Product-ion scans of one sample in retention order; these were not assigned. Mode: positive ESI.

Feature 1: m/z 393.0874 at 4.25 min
107.082 12
131.001 13
149.022 21
153.068 13
161.060 14
179.088 13
209.097 12
210.075 13
248.973 15
250.803 15
303.110 15
335.177 12
338.232 11
393.090 100

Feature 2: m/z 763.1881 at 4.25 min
161.024 11
184.077 17
187.144 10
236.113 13
291.001 13
321.970 11
326.881 10
328.934 11
342.931 11
359.062 12
393.087 100
400.780 11
472.148 14
627.209 11

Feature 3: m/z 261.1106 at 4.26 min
82.944 17
122.972 4
142.976 7
158.982 4
164.947 5
176.939 4
191.965 6
196.916 4
205.041 8
215.028 7
222.063 8
237.048 4
261.111 100

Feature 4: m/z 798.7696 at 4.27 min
86.097 26
120.082 29
129.101 34
172.116 22
201.103 28
229.098 25
243.131 100
244.132 19
261.158 16
314.174 48
399.259 37
427.257 32
496.308 18
727.911 16

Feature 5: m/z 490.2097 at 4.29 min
112.074 23
138.092 8
166.053 6
169.062 17
170.068 13
183.032 7
197.058 17
201.089 13
229.089 46
230.089 15
252.074 6
314.179 100
315.175 46
490.216 13

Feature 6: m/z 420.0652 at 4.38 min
134.017 17
136.930 6
148.995 6
168.985 15
213.187 6
271.148 9
288.024 41
290.021 14
334.031 100
334.942 6
335.032 8
336.027 25
337.032 12
420.066 66

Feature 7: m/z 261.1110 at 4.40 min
124.045 10
126.099 12
141.059 11
149.016 9
158.972 9
160.958 14
176.979 16
180.000 20
196.953 7
202.093 13
204.955 9
220.028 10
251.166 12
261.109 100

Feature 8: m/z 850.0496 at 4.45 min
175.986 5
181.083 5
227.936 6
288.015 5
391.934 6
483.189 6
507.333 5
542.166 5
563.953 9
655.972 7
761.414 5
808.002 100
809.005 17
850.048 11

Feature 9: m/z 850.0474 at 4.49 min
172.060 7
240.862 6
248.911 9
299.936 7
431.273 7
471.953 7
496.995 6
577.255 7
675.982 7
808.002 100
809.010 17
809.986 10
839.622 8
850.045 22

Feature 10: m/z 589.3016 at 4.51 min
184.076 22
291.124 22
317.156 24
343.166 29
346.192 35
347.204 22
355.156 24
356.262 47
374.278 30
398.255 23
407.225 26
464.221 73
465.226 26
589.301 100

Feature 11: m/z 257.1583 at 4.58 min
155.091 21
156.007 17
165.077 29
205.155 14
209.006 15
211.076 100
212.077 20
219.084 16
222.099 15
235.021 19
239.065 14
240.058 16
247.111 13
255.228 15

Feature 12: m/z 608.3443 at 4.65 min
76.038 13
85.063 9
148.120 14
152.066 9
163.154 11
209.133 11
228.905 11
303.234 14
321.261 14
339.265 39
414.301 100
415.306 25
480.026 9
534.688 9

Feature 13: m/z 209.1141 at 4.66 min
95.085 10
112.010 9
125.981 9
132.991 9
138.019 10
153.050 11
162.010 10
165.009 8
168.940 12
184.989 9
190.130 8
196.920 8
204.980 8
209.115 100

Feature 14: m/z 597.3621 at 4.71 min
129.095 19
136.926 17
145.099 24
147.120 22
184.069 22
189.159 26
213.166 28
349.287 43
367.301 27
385.311 100
403.335 28
515.124 18
561.348 73
562.341 46

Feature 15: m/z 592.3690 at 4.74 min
175.142 10
184.962 12
199.018 22
211.123 12
255.212 13
415.351 10
416.331 56
417.346 15
433.184 11
504.265 59
505.271 23
589.299 11
590.307 13
592.377 100

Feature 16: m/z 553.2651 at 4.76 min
115.958 7
121.100 12
133.065 9
147.078 14
161.055 7
184.072 7
187.110 7
189.171 7
323.203 10
341.210 100
342.218 27
359.222 13
360.233 12
454.290 13

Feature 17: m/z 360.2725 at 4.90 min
84.081 96
85.026 79
123.046 85
149.132 49
185.053 94
220.995 64
244.956 64
256.935 79
261.148 60
282.988 98
299.304 100
317.165 53
326.100 64
358.222 58

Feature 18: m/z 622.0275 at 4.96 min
229.921 3
245.935 3
269.935 3
272.935 3
289.943 4
290.927 5
311.950 4
317.185 3
442.350 6
475.988 5
477.985 7
540.001 15
618.385 4
622.028 100

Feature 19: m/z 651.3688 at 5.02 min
246.150 5
267.115 5
299.136 5
369.214 5
418.331 6
475.339 100
476.343 21
574.616 6
618.344 6
644.612 6
646.439 6
647.972 5
649.371 7
651.375 83

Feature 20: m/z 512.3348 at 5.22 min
104.107 42
105.107 11
125.024 6
176.945 7
184.073 100
185.076 14
231.098 8
246.085 7
272.859 6
311.265 11
312.265 8
452.185 6
494.341 14
512.340 79

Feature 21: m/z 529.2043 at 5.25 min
137.052 7
154.057 5
232.933 7
285.166 6
286.055 5
307.172 17
327.131 6
338.000 6
350.917 6
353.169 23
354.175 6
447.722 6
521.202 6
529.207 100

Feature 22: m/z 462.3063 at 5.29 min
172.950 5
216.110 5
218.043 5
226.252 33
227.259 8
268.264 62
269.270 8
286.276 100
287.280 28
288.280 6
377.053 5
397.059 5
444.299 8
462.310 5

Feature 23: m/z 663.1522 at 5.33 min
81.029 8
129.102 8
182.068 4
217.045 10
219.034 6
220.046 4
303.076 5
305.071 4
343.073 100
344.078 15
345.068 29
346.072 4
469.224 4
621.486 4

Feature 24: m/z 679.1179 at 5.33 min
217.041 48
219.040 31
309.019 27
341.028 60
359.035 100
360.046 26
361.031 27
377.046 43
379.040 22
395.059 26
463.084 31
575.075 38
593.083 24
663.108 25

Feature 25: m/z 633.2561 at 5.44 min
192.101 10
197.071 9
213.102 11
227.116 9
228.090 9
240.121 17
255.109 26
291.114 14
299.140 79
300.146 16
301.117 13
429.175 12
456.305 9
633.261 100

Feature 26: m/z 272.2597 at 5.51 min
106.085 6
113.980 4
158.011 4
185.142 4
193.019 3
224.231 4
227.142 3
249.001 4
254.249 100
255.185 4
255.250 8
256.733 3
265.173 4
272.260 51

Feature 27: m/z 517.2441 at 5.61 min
79.052 12
121.102 30
125.061 13
135.117 17
137.132 13
149.132 15
159.026 14
185.093 14
187.078 14
191.070 13
244.041 12
323.202 19
341.214 100
342.222 51

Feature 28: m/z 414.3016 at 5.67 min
127.150 10
145.103 10
149.131 17
175.147 16
199.142 10
213.160 10
215.181 11
251.127 14
257.191 14
299.128 10
321.260 13
339.274 21
371.075 9
414.305 100

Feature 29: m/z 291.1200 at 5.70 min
95.090 22
109.102 12
128.986 11
150.064 18
189.975 12
190.130 17
197.113 12
229.999 16
233.133 13
253.120 16
270.220 13
275.165 12
276.993 12
291.116 100

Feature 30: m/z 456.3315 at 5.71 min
133.096 17
135.118 21
197.195 29
224.821 16
253.774 18
274.215 16
277.216 26
331.132 17
365.934 16
388.223 17
431.774 21
441.182 18
454.310 22
456.336 100

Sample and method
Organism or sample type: Homo sapiens
Acquired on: maXis 4G
Preparation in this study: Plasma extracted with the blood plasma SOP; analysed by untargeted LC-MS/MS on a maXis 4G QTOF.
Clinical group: liver cirrhosis
Material: blood plasma
Data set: Nobel twin study blood plasma
Accession: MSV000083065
